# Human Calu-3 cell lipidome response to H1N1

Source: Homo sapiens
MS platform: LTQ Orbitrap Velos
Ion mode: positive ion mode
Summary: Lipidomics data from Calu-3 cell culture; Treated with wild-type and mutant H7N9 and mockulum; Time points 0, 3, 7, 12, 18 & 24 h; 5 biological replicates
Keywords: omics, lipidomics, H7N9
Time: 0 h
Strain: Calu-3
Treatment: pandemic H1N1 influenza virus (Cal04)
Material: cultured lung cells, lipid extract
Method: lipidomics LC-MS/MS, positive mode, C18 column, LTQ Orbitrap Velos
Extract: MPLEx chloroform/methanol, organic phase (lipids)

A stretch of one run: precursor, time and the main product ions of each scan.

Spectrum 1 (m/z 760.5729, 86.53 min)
183.969=1.00
281.052=0.04
505.134=0.08
547.425=0.11
700.572=0.05
702.997=0.04
741.916=0.05
742.780=0.14
743.661=0.04

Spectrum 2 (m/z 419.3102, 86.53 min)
101.093=0.04
109.100=0.06
112.935=0.06
128.930=0.05
135.079=0.25
135.114=0.07
145.897=0.05
149.021=1.00
205.954=0.06
222.970=0.06
224.971=0.05
264.980=0.06
275.966=0.13
296.216=0.05
316.991=0.05
318.962=0.19
348.758=0.06
359.042=0.05
360.835=0.42
361.167=0.06

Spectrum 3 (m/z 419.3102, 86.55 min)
71.097=0.06
127.093=0.47
149.000=0.12
275.059=1.00
293.238=0.31
359.062=0.18
361.147=0.05
401.310=0.33
402.337=0.06

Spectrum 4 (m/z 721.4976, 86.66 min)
184.091=1.00
185.071=0.12
441.369=0.04
451.259=0.05
459.791=0.05
476.260=0.05
489.410=0.04
493.528=0.05
533.370=0.06
580.784=0.08
594.435=0.11
595.422=0.05
607.266=0.11
634.605=0.07
636.308=0.10
643.215=0.04
658.910=0.05
660.538=0.08
661.506=0.28
663.165=0.24
664.541=0.04
671.809=0.04
677.302=0.23
679.106=0.10
685.376=0.04
686.579=0.04
692.503=0.04
702.882=0.10
703.703=0.57
704.484=0.22
705.117=0.06
706.047=0.05
712.232=0.06

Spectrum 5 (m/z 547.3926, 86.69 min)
133.084=0.13
165.088=0.04
193.010=0.11
263.015=0.11
305.134=1.00

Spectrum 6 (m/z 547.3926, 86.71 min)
305.125=1.00
323.138=0.25
417.164=0.08
435.229=0.47
487.384=0.11
488.730=0.05
489.413=0.04
529.492=0.25
530.459=0.37

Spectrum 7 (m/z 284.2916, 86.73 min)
123.103=0.08
135.057=0.15
142.143=0.05
165.175=0.12
170.095=0.09
178.162=0.06
188.783=0.05
196.161=0.13
199.097=0.08
200.120=0.16
202.067=0.06
206.100=0.07
208.189=0.07
211.075=0.14
217.211=0.08
222.858=0.09
224.005=0.33
226.182=0.20
227.164=0.05
231.076=0.11
238.195=0.33
239.215=0.06
241.005=0.04
242.099=0.10
242.891=0.06
248.297=0.05
252.154=0.10
254.148=0.12
266.051=1.00
267.235=0.78

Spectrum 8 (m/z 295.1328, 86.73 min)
95.084=0.06
109.100=0.04
123.079=0.04
123.115=0.04
137.999=0.08
149.131=0.05
178.971=0.04
179.024=0.20
207.030=0.12
207.972=0.07
209.008=0.07
222.972=0.05
225.040=1.00
227.019=0.05
237.018=0.07
251.985=0.06
277.132=0.05
277.160=0.04
277.206=0.12

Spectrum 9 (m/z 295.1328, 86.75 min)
137.075=0.05
141.146=0.04
177.151=0.05
179.029=0.05
195.028=0.05
207.050=0.88
221.191=0.07
225.163=0.10
235.214=0.27
237.172=0.25
252.107=0.05
253.050=0.09
259.157=0.12
260.144=0.06
267.263=0.06
276.136=0.08
277.188=1.00
278.282=0.08

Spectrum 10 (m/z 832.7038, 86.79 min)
184.012=1.00
186.021=0.04
575.603=0.04
594.522=0.05
745.581=0.08
747.535=0.07
772.652=0.05
773.702=0.05
814.640=0.08
815.759=0.07

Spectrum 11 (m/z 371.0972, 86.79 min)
104.991=0.11
106.085=0.10
111.043=0.06
116.966=0.08
129.053=0.06
133.084=0.13
149.043=0.12
151.040=0.05
195.033=0.53
266.995=0.19
281.046=0.05
285.006=1.00
285.901=0.06
299.059=0.05
328.077=0.04
355.065=0.71

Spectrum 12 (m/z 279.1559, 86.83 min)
95.084=0.28
107.084=0.19
109.100=0.26
116.966=0.10
121.100=0.24
123.079=0.14
123.090=0.10
123.115=0.19
135.115=0.16
137.094=0.14
137.130=0.10
149.021=1.00
182.990=0.15
191.102=0.09
201.044=0.21
205.971=0.33
206.972=0.20
207.971=0.25
218.905=0.35
219.037=0.54
219.168=0.09
222.974=0.34
224.973=0.10
235.996=0.12
236.999=0.27
237.047=0.13
261.055=0.14
261.087=0.08
261.137=0.13
261.162=0.17
261.209=0.19

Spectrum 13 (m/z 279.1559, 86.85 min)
149.033=0.08
166.909=0.11
172.072=0.04
177.211=0.05
189.151=0.08
205.117=0.38
206.135=0.06
219.128=0.11
220.224=0.07
220.961=0.14
233.110=0.13
237.252=0.05
261.109=1.00
262.193=0.19

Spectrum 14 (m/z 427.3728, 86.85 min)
95.084=0.06
101.058=0.63
109.099=0.05
111.043=1.00
129.053=0.44
139.110=0.07
185.115=0.07
295.146=0.04
300.946=0.07
312.919=0.07

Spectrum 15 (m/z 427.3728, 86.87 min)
129.087=0.13
269.163=1.00
287.148=0.27
315.210=0.08
367.030=0.11
409.341=0.14
410.284=0.07

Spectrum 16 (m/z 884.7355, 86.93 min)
183.965=1.00
616.691=0.06
799.910=0.07
824.768=0.16
825.806=0.23
826.775=0.06
852.461=0.05
866.254=0.10
867.245=0.14
876.317=0.04

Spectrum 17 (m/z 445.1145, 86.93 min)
109.100=0.07
127.070=0.05
133.086=0.08
147.063=0.09
149.043=0.59
181.082=0.14
185.017=0.06
195.096=0.12
197.873=0.05
222.975=0.09
223.974=0.07
225.038=0.12
227.814=0.06
253.137=0.09
263.998=0.06
311.290=0.10
324.983=0.09
341.013=0.74
359.023=1.00
371.197=0.10
420.335=0.06

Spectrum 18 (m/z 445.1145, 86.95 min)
181.050=0.05
311.246=0.08
363.021=0.06
371.226=0.05
385.019=0.20
387.161=0.10
400.887=0.11
402.798=0.04
426.489=0.05
427.359=0.47
429.022=1.00
436.781=0.05

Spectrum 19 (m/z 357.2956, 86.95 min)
95.084=0.06
115.037=0.45
224.975=0.05
266.996=0.09
268.991=0.23
273.973=0.11
285.006=0.24
286.006=0.18
287.003=1.00
288.002=0.06
296.917=0.07
297.090=0.04
314.921=0.05
315.007=0.08
332.932=0.10
339.228=0.05

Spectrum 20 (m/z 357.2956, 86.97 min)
115.043=0.40
133.056=0.25
157.167=0.04
171.080=0.05
213.172=0.07
227.209=0.37
245.259=1.00
267.102=0.11
268.175=0.06
269.072=0.36
275.156=0.07
283.279=0.07
287.060=0.06
289.199=0.06
296.111=0.08
297.148=0.34
299.177=0.10
300.207=0.08
311.247=0.08
312.223=0.08
313.143=0.12
315.251=0.13
325.184=0.12
329.270=0.05
339.263=0.95
340.321=0.14
341.206=0.08
348.057=0.05

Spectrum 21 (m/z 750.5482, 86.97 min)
184.071=1.00
185.074=0.18
186.075=0.07
387.284=0.08
398.989=0.12
399.990=0.16
400.992=0.27

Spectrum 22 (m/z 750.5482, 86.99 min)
184.005=0.62
185.064=0.11
292.299=0.07
361.406=0.15
364.291=0.70
387.298=0.34
390.258=0.77
392.398=0.16
547.504=0.09
557.442=0.13
572.738=0.08
578.288=0.11
591.750=0.07
609.548=0.23
625.591=0.13
626.614=0.11
652.136=0.12
663.692=0.13
664.759=0.13
665.458=0.17
668.300=0.09
687.146=0.08
690.113=0.71
691.980=0.79
692.998=0.78
705.287=0.22
706.350=0.15
707.573=0.42
708.811=0.12
710.745=0.07
711.953=0.10
714.738=0.21
731.593=0.34
732.688=1.00
733.655=0.40
741.870=0.16

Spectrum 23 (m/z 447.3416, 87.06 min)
149.021=1.00
167.033=0.04
207.965=0.06
361.023=0.04

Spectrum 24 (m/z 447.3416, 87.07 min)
149.147=0.07
287.190=0.05
289.108=1.00
307.226=0.32
387.249=0.06
429.386=0.17
430.303=0.10
431.196=0.05

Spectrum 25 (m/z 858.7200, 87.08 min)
184.022=1.00
840.756=0.04
841.621=0.05

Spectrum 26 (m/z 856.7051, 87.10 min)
183.956=1.00
600.579=0.07
771.655=0.07
796.655=0.10
797.707=0.23
838.667=0.08
839.639=0.12

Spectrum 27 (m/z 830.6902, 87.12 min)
183.992=1.00
812.733=0.07
813.701=0.07

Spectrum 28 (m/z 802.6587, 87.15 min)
183.979=1.00
742.540=0.17
743.483=0.05
759.725=0.12
784.608=0.17

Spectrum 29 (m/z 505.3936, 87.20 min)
121.116=0.05
169.179=0.07
248.115=0.05
265.226=0.06
282.208=0.06
331.207=0.06
347.069=0.07
365.288=0.05
368.251=0.05
395.275=0.05
403.230=0.07
408.301=0.05
409.118=0.06
411.285=0.07
417.493=0.09
421.262=0.06
423.232=0.05
428.117=0.07
429.501=0.07
431.164=0.07
435.792=0.06
444.438=0.18
445.264=0.42
446.159=0.24
447.286=0.32
448.188=0.11
461.495=0.13
462.236=0.11
463.285=0.13
470.432=0.09
482.403=0.09
487.417=1.00
488.284=0.91
489.033=0.13
496.307=0.47
497.040=0.33

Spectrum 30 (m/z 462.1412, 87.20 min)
109.100=0.12
113.074=0.05
120.981=0.11
123.080=0.08
123.958=0.05
136.999=0.40
137.998=0.06
138.990=0.12
141.040=0.05
151.055=0.05
162.006=1.00
163.002=0.19
178.025=0.98
179.033=0.61
196.951=0.05
198.896=0.05
207.962=0.08
222.973=0.46
223.975=0.81
224.976=0.18
230.281=0.05
240.811=0.06
312.319=0.05
341.013=0.06
344.895=0.05
348.349=0.05
359.023=0.07
402.254=0.06
459.174=0.09
460.188=0.22

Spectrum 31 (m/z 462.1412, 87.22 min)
137.107=0.04
162.139=0.04
178.083=0.24
179.157=0.05
303.273=0.12
376.978=0.07
401.658=0.21
403.329=0.06
404.362=0.13
412.461=0.04
416.381=0.05
419.372=0.07
426.459=0.10
427.334=0.04
443.506=0.27
444.321=0.37
445.247=1.00

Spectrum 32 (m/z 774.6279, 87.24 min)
184.020=1.00
390.221=0.05
712.571=0.07
714.455=0.06
731.494=0.15
756.399=0.08
757.606=0.06
758.592=0.05
766.711=0.13

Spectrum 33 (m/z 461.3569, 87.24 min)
95.084=0.06
109.100=0.09
121.099=0.06
123.115=0.05
137.999=0.14
149.021=0.31
161.999=0.07
179.025=0.19
181.083=0.04
205.970=0.07
206.980=0.05
207.969=0.04
222.973=1.00
223.975=0.24
224.976=0.21
235.201=0.05
459.181=0.06

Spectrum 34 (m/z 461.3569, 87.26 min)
148.996=0.06
155.146=0.11
179.046=0.06
189.193=0.05
249.230=0.08
255.168=0.12
269.113=0.05
283.038=0.05
289.251=0.30
291.770=0.04
301.133=0.05
303.160=0.12
329.231=0.08
335.234=0.07
341.274=0.05
367.346=0.05
373.158=0.06
375.774=0.25
387.293=0.08
401.134=0.43
403.247=0.62
404.128=0.08
405.256=0.13
415.365=0.09
416.292=0.08
417.065=0.08
418.100=0.05
419.388=0.15
425.311=0.12
432.210=0.07
434.434=0.09
443.346=1.00
444.303=0.23
452.273=0.05
457.360=0.12
459.266=0.11

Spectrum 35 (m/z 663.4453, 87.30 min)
439.197=0.14
495.259=1.00
551.320=0.70
607.382=0.18

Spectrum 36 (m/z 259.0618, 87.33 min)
153.077=0.10
156.943=0.06
171.122=0.09
175.182=0.10
184.958=0.05
187.125=0.06
188.997=0.12
196.018=0.05
199.134=0.38
200.189=0.11
201.139=0.08
203.033=0.04
213.092=0.06
214.168=0.05
215.080=0.20
216.844=0.53
223.168=0.04
224.227=0.06
227.236=0.07
231.134=0.04
240.258=0.25
241.153=1.00
242.150=0.14
243.275=0.07

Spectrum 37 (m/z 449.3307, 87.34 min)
105.007=0.19
109.100=0.31
131.914=0.21
137.999=0.45
149.022=0.36
150.026=0.27
161.999=0.24
179.024=0.63
205.963=0.36
207.965=0.23
224.975=0.99
236.827=0.22
264.982=0.56
266.004=0.45
266.984=1.00
274.931=0.23
283.265=0.21
304.941=0.66
318.906=0.23
329.686=0.26
390.096=0.27
391.232=0.28
396.118=0.24
401.779=0.20
410.246=0.19

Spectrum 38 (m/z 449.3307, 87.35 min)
141.186=0.07
143.162=0.06
149.169=0.11
151.097=0.06
179.119=0.06
182.004=0.08
183.123=0.07
219.198=0.06
261.308=0.06
263.052=0.06
291.177=0.30
295.367=0.09
309.152=0.09
315.233=0.09
335.004=0.17
345.080=0.14
350.113=0.07
351.237=0.06
353.122=0.09
363.214=0.05
375.360=0.07
388.309=0.12
389.120=0.98
390.382=0.16
391.165=0.83
392.346=0.13
403.485=0.14
405.312=0.16
406.145=0.08
407.124=0.24
408.257=0.06
410.154=0.13
417.254=0.06
431.354=1.00
432.182=0.41
433.178=0.31

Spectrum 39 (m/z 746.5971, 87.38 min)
183.986=1.00
547.398=0.20
605.567=0.29
686.381=0.05
703.515=0.06
728.597=0.14
729.542=0.14
746.600=0.20

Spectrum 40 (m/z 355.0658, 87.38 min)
103.074=0.26
266.995=0.24
268.975=0.05
285.006=1.00
355.065=0.97
